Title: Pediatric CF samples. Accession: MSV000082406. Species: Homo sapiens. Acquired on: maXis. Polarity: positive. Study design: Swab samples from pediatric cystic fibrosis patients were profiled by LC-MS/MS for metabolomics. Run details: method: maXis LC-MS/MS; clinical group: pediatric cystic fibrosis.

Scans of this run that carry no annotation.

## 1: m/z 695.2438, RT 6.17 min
(337.1014, 28) (338.1086, 6) (365.1305, 2) (381.1296, 100) (382.1304, 21) (383.1335, 4)

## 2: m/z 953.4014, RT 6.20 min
(118.0690, 6) (123.0796, 6) (125.0900, 6) (193.1198, 8) (205.1181, 6) (231.2243, 6) (275.1991, 6) (285.1945, 6) (298.1695, 6) (337.0983, 10) (354.1929, 7) (379.1907, 5) (385.2526, 7) (406.2459, 7) (418.9582, 6) (452.2461, 6) (461.2206, 8) (488.2380, 5) (511.2639, 9) (524.7618, 6) (537.2852, 9) (551.7244, 7) (575.2648, 6) (621.3737, 6) (626.2491, 6) (651.3079, 7) (661.3673, 5) (684.3306, 7) (733.8890, 10) (783.4260, 5) (813.3756, 6) (893.3808, 8) (894.3822, 8) (896.4006, 7) (897.4077, 6) (953.3989, 100)

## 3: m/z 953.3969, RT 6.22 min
(105.0693, 7) (115.0669, 6) (127.0707, 5) (133.0602, 6) (180.1066, 8) (196.1192, 7) (227.1288, 8) (261.1143, 6) (303.1826, 7) (311.1243, 11) (312.1248, 6) (332.7042, 6) (333.2119, 6) (354.1941, 6) (373.2351, 6) (381.1270, 6) (401.2281, 7) (424.1792, 5) (431.2599, 7) (460.3851, 6) (467.2469, 5) (495.9735, 8) (496.1201, 9) (511.3381, 6) (543.2364, 5) (577.3446, 6) (613.2781, 9) (622.2262, 6) (655.1925, 6) (763.3182, 6) (816.4267, 6) (869.1595, 8) (872.4153, 7) (893.3730, 5) (951.7007, 6) (953.3971, 100)

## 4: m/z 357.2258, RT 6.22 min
(105.0301, 100) (113.0016, 9) (121.0232, 99) (122.0276, 5) (136.9184, 15) (154.9284, 12) (163.0712, 38) (172.9451, 6) (176.0634, 5) (179.0653, 17) (190.9519, 12) (191.9748, 6) (197.0094, 5) (208.9646, 5) (223.1493, 8) (225.1490, 6) (234.1575, 5) (241.0908, 5) (245.0686, 6) (249.0685, 4) (253.1056, 5) (259.0813, 4) (261.1682, 7) (271.1144, 5) (281.0660, 5) (281.1734, 7) (286.9786, 5) (289.1657, 7) (299.1364, 6) (302.8919, 4) (306.1198, 6) (324.1206, 10) (337.2157, 5) (341.1275, 4) (355.2274, 10)

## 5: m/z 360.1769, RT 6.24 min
(77.0331, 2) (93.0651, 2) (103.0569, 3) (104.0866, 2) (105.0287, 100) (106.0316, 7) (109.0970, 2) (113.0697, 2) (121.0212, 17) (121.0779, 2) (137.0913, 2) (161.0572, 2) (162.0608, 2) (163.0721, 44) (164.0739, 9) (172.9391, 3) (179.0675, 6) (190.9546, 3) (195.0830, 2) (208.9624, 3) (248.9416, 2) (249.2169, 2) (289.1389, 3) (324.1212, 2) (343.1685, 3)

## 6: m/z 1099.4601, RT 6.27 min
(105.0701, 7) (149.0903, 7) (233.0757, 7) (234.0799, 8) (265.1269, 8) (283.1542, 7) (311.1201, 7) (316.2188, 7) (337.1085, 14) (339.1900, 8) (355.1904, 7) (361.1949, 6) (377.2297, 11) (381.1321, 8) (455.1603, 6) (461.5181, 6) (478.2580, 8) (481.2022, 6) (510.2773, 10) (533.2950, 9) (594.9675, 7) (635.3024, 7) (672.4516, 7) (749.3105, 6) (783.8320, 6) (797.4969, 6) (828.4005, 7) (850.2845, 6) (930.1652, 8) (980.4061, 7) (1032.4034, 10) (1034.2806, 7) (1039.4489, 8) (1040.4408, 9) (1040.5936, 7) (1099.4556, 100)

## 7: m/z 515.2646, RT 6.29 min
(81.0641, 8) (91.0610, 6) (119.9968, 8) (120.0740, 9) (139.1084, 7) (149.0534, 7) (151.1131, 9) (157.0961, 7) (173.0891, 7) (173.1199, 7) (175.1107, 7) (211.1105, 7) (212.2003, 6) (215.0163, 7) (217.1203, 6) (234.1516, 6) (245.0723, 7) (247.1427, 7) (249.1101, 6) (249.1495, 6) (258.2479, 9) (261.1137, 14) (267.0498, 6) (285.0652, 6) (307.2190, 7) (311.0958, 8) (315.0447, 8) (315.1542, 8) (332.9084, 7) (337.0945, 11) (352.2162, 7) (417.2362, 6) (443.2696, 8) (487.2664, 6) (505.0959, 8) (515.2651, 100)

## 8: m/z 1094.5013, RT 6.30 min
(95.0469, 26) (165.0675, 20) (269.1797, 19) (299.1700, 24) (307.0487, 21) (337.1006, 24) (339.2023, 22) (357.2201, 30) (365.1316, 34) (391.0149, 20) (417.2411, 24) (422.2453, 19) (477.2553, 48) (478.2691, 22) (520.8157, 20) (537.2755, 64) (538.2845, 43) (597.3035, 67) (598.3047, 34) (657.3326, 52) (658.3229, 29) (711.4068, 22) (712.9502, 20) (717.1615, 20) (717.3453, 44) (735.3738, 24) (831.1928, 22) (837.4007, 27) (897.3993, 28) (898.4042, 21) (957.4388, 26) (958.4224, 26) (1015.4483, 20) (1017.4495, 30) (1043.4674, 29) (1094.4991, 100)

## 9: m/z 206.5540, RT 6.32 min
(71.9459, 9) (77.0339, 10) (93.0011, 6) (105.0289, 98) (106.0319, 11) (118.0311, 7) (126.9660, 6) (147.9774, 34) (150.0672, 7) (150.9844, 7) (160.9872, 40) (161.0449, 5) (162.9915, 8) (165.9910, 22) (166.9897, 6) (173.0098, 7) (178.9963, 73) (181.0326, 8) (182.9857, 7) (184.0012, 35) (185.0078, 7) (196.8846, 6) (196.9833, 12) (197.0087, 100) (198.0123, 24) (199.0070, 8) (199.0425, 23) (200.9925, 6) (202.0128, 34) (204.0034, 7)

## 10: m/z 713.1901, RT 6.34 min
(149.0567, 4) (150.0613, 3) (215.0189, 3) (267.0503, 4) (285.0627, 5) (337.1044, 10) (338.1039, 3) (371.0781, 8) (373.2240, 3) (389.0954, 5) (390.0934, 3) (399.0737, 100) (400.0760, 19) (401.0784, 4) (402.0523, 6) (411.0614, 5) (417.0851, 83) (418.0896, 11) (419.0833, 2) (420.0671, 3)

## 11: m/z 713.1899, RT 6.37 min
(149.0578, 2) (215.0201, 2) (267.0581, 2) (315.1290, 2) (334.0980, 2) (337.1042, 12) (338.1102, 2) (371.0765, 7) (389.0852, 6) (395.0621, 3) (399.0720, 100) (400.0793, 16) (401.0763, 2) (411.0532, 4) (417.0314, 3) (417.0844, 68) (418.0905, 13) (419.0899, 4) (420.0498, 3)

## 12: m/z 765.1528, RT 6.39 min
(337.1070, 5) (371.0823, 2) (373.2260, 3) (389.0854, 3) (391.2361, 2) (451.0331, 34) (452.0362, 9) (453.0501, 3) (469.0465, 100) (470.0521, 23) (471.0448, 9) (471.1990, 2) (669.3289, 4)

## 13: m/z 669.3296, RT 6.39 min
(83.0837, 2) (149.0558, 7) (247.0783, 2) (272.1490, 3) (277.2144, 2) (289.1242, 2) (324.2855, 3) (334.0910, 4) (337.1017, 3) (338.1115, 5) (338.1977, 3) (345.6571, 2) (351.1126, 5) (353.0752, 100) (353.1961, 3) (354.0801, 18) (355.0771, 10) (355.2144, 8) (356.1052, 4) (356.2081, 3) (371.2072, 7) (373.2232, 50) (374.2298, 9) (375.2183, 3) (389.0924, 2) (389.2191, 2) (391.2362, 22) (392.2392, 6) (393.2401, 2) (439.7025, 2) (459.1217, 2) (547.2826, 2) (669.3309, 10)

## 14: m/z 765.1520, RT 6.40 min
(149.0577, 3) (337.1040, 4) (389.0933, 3) (449.2585, 2) (451.0358, 36) (452.0383, 6) (453.0372, 3) (469.0450, 100) (470.0488, 19) (471.0438, 8) (473.0324, 2)

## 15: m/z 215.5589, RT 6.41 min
(105.0293, 100) (107.0357, 6) (147.9810, 28) (160.9848, 35) (165.9921, 15) (178.9950, 47) (179.9994, 6) (183.9980, 6) (197.0100, 68) (197.0485, 5) (202.0090, 26)

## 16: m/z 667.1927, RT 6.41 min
(109.0868, 2) (123.0377, 2) (145.1035, 3) (149.0637, 3) (219.1016, 3) (251.0793, 2) (276.1400, 2) (279.2507, 2) (285.1032, 3) (287.1244, 2) (334.0931, 3) (335.0959, 4) (337.1044, 95) (338.1058, 24) (342.1316, 3) (349.1548, 3) (351.1213, 25) (351.1733, 2) (351.2172, 3) (352.1412, 3) (353.0759, 100) (353.1926, 8) (354.0760, 8) (355.0774, 9) (355.2105, 4) (369.1931, 9) (371.2156, 5) (373.2253, 27) (374.2199, 2) (382.1741, 2) (387.0556, 2) (391.2319, 14) (472.6736, 2) (507.3186, 2) (509.1999, 2) (648.2830, 2)

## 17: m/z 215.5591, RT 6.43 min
(77.0324, 4) (105.0304, 100) (116.9977, 13) (146.0705, 6) (147.9808, 5) (155.1432, 5) (160.9890, 28) (161.9901, 5) (163.1902, 5) (172.1650, 4) (179.0001, 24) (183.9960, 6) (187.0044, 5) (194.9802, 4) (197.0089, 62) (198.0089, 10) (202.0111, 18) (211.0287, 6)

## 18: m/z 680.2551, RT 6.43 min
(337.1025, 47) (338.1082, 9) (365.1334, 100) (366.1371, 23) (367.1413, 3)

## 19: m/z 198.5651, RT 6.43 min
(77.0328, 16) (102.0212, 9) (105.0311, 100) (106.0345, 20) (119.0342, 13) (141.0655, 8) (145.0102, 8) (160.9904, 8) (163.0194, 19) (164.0217, 7) (173.0141, 17) (181.0321, 50) (182.0335, 13) (183.0329, 28) (197.0080, 9)

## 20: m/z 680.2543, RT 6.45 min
(337.1028, 43) (338.1060, 7) (365.1337, 100) (366.1374, 19) (367.1380, 2) (367.2072, 2)

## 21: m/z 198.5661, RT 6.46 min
(77.0307, 18) (101.0150, 12) (105.0288, 100) (106.0537, 13) (137.0349, 12) (147.9822, 9) (160.9882, 11) (163.0185, 28) (163.0440, 8) (164.0228, 10) (181.0310, 59) (182.0382, 32) (183.0275, 12) (193.0381, 10) (197.0184, 11)

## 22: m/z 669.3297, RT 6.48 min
(149.0571, 8) (163.0676, 2) (229.0693, 2) (247.0827, 10) (261.0988, 6) (265.0781, 3) (337.1024, 14) (337.2328, 4) (338.1039, 9) (339.2514, 3) (351.2195, 3) (353.0763, 40) (353.1945, 5) (354.0771, 7) (355.0731, 3) (355.1706, 3) (355.2138, 14) (355.2795, 3) (356.2180, 8) (371.2076, 15) (372.2085, 3) (373.2236, 100) (374.2264, 26) (375.2302, 7) (389.2153, 5) (390.2259, 2) (391.2338, 63) (392.2373, 11) (393.2498, 3) (525.1811, 9) (527.3270, 3) (539.1961, 3) (649.2902, 3) (651.4505, 3) (652.4827, 2) (669.3304, 30)

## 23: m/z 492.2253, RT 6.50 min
(105.0296, 21) (105.0643, 3) (149.0576, 18) (150.0583, 5) (216.0207, 2) (220.2066, 3) (221.1408, 3) (224.0278, 3) (229.1751, 3) (231.2088, 3) (241.0735, 2) (248.1353, 2) (267.0873, 3) (271.0858, 3) (281.9857, 3) (285.0555, 3) (326.1663, 6) (326.6576, 3) (334.0930, 100) (334.6714, 3) (335.0966, 14) (335.1655, 6) (336.0891, 4) (336.6815, 3) (337.1025, 3) (337.2057, 3) (337.6886, 3) (353.0836, 4) (371.0761, 5) (371.1737, 2) (373.2429, 3) (375.0934, 3) (389.0889, 7) (391.6655, 2) (475.1038, 11) (476.0983, 4)

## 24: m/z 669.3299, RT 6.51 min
(105.0688, 6) (150.0596, 7) (163.0704, 6) (166.0919, 6) (229.0765, 6) (233.0742, 8) (261.0987, 8) (337.1024, 90) (337.2065, 9) (338.1072, 34) (339.1088, 6) (352.1250, 7) (353.0766, 38) (353.1820, 12) (354.0889, 6) (354.2031, 8) (355.0737, 6) (355.1567, 6) (355.2158, 21) (356.2047, 6) (356.2882, 6) (357.1457, 8) (359.2241, 8) (365.1378, 7) (371.2070, 10) (373.2229, 100) (374.2275, 11) (375.2330, 10) (391.2364, 30) (392.2388, 8) (399.0748, 13) (539.2025, 6) (649.3029, 6) (667.3326, 11) (667.3997, 9) (669.3260, 12)

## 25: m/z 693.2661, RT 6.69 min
(227.1216, 2) (337.0996, 3) (351.1190, 86) (352.1202, 16) (365.1348, 100) (366.1363, 24) (367.1385, 4)

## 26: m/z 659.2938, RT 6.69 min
(119.0449, 2) (149.0550, 13) (163.0721, 10) (289.1170, 6) (335.1297, 2) (337.1029, 15) (338.1108, 2) (345.1782, 100) (346.1817, 15) (351.1212, 3)

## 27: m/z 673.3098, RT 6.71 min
(121.0581, 2) (133.0836, 6) (149.0557, 9) (163.0730, 13) (177.1104, 4) (247.2017, 2) (289.1134, 4) (291.2290, 2) (329.1334, 3) (343.1490, 3) (345.1780, 100) (346.1807, 19) (351.1193, 19) (357.1437, 2) (365.1378, 4) (409.1181, 2)

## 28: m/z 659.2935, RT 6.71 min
(122.0647, 2) (149.0560, 18) (163.0709, 14) (164.0803, 2) (177.1053, 2) (201.1237, 3) (289.1123, 4) (290.1259, 2) (291.2236, 3) (292.2324, 3) (323.1960, 3) (329.1328, 3) (331.1885, 5) (333.1925, 4) (335.1255, 5) (337.1028, 15) (338.1063, 6) (339.1035, 3) (345.1776, 100) (346.1800, 23) (347.1889, 5) (351.1174, 13) (352.1212, 2) (437.2465, 2)

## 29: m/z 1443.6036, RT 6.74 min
(149.0619, 9) (233.0783, 7) (337.1039, 23) (338.0967, 7) (351.1141, 15) (353.0703, 5) (366.1246, 6) (386.2326, 7) (395.1406, 6) (403.2023, 5) (426.2526, 4) (479.2695, 4) (501.2561, 6) (519.2606, 5) (539.1802, 15) (540.1895, 6) (813.3798, 4) (822.4078, 6) (870.8008, 5) (887.3940, 5) (907.5529, 5) (926.3253, 7) (944.4641, 5) (965.2070, 5) (1063.4821, 6) (1105.1384, 4) (1152.0487, 5) (1181.5929, 6) (1272.0194, 6) (1362.6428, 5) (1363.6005, 5) (1400.8417, 5) (1416.0371, 5) (1440.6531, 15) (1441.6774, 6) (1443.6064, 100)

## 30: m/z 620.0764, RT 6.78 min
(87.0406, 8) (89.0553, 25) (121.0622, 12) (131.0659, 8) (133.0821, 100) (134.0863, 6) (144.0742, 6) (165.0882, 27) (166.0866, 12) (175.0936, 13) (177.1101, 60) (188.1005, 6) (209.1144, 9) (210.1138, 13) (219.1204, 7) (221.1352, 25) (232.1259, 8) (239.1463, 6) (247.2039, 40) (248.2077, 13) (254.1360, 7) (265.1609, 11) (273.2191, 9) (283.1722, 13) (291.2304, 42) (292.2314, 12) (309.1942, 7) (327.1990, 7) (335.2575, 8) (337.1013, 13) (338.1056, 11) (363.1790, 7) (407.2018, 17) (451.2275, 23) (495.2529, 14) (613.3403, 7)
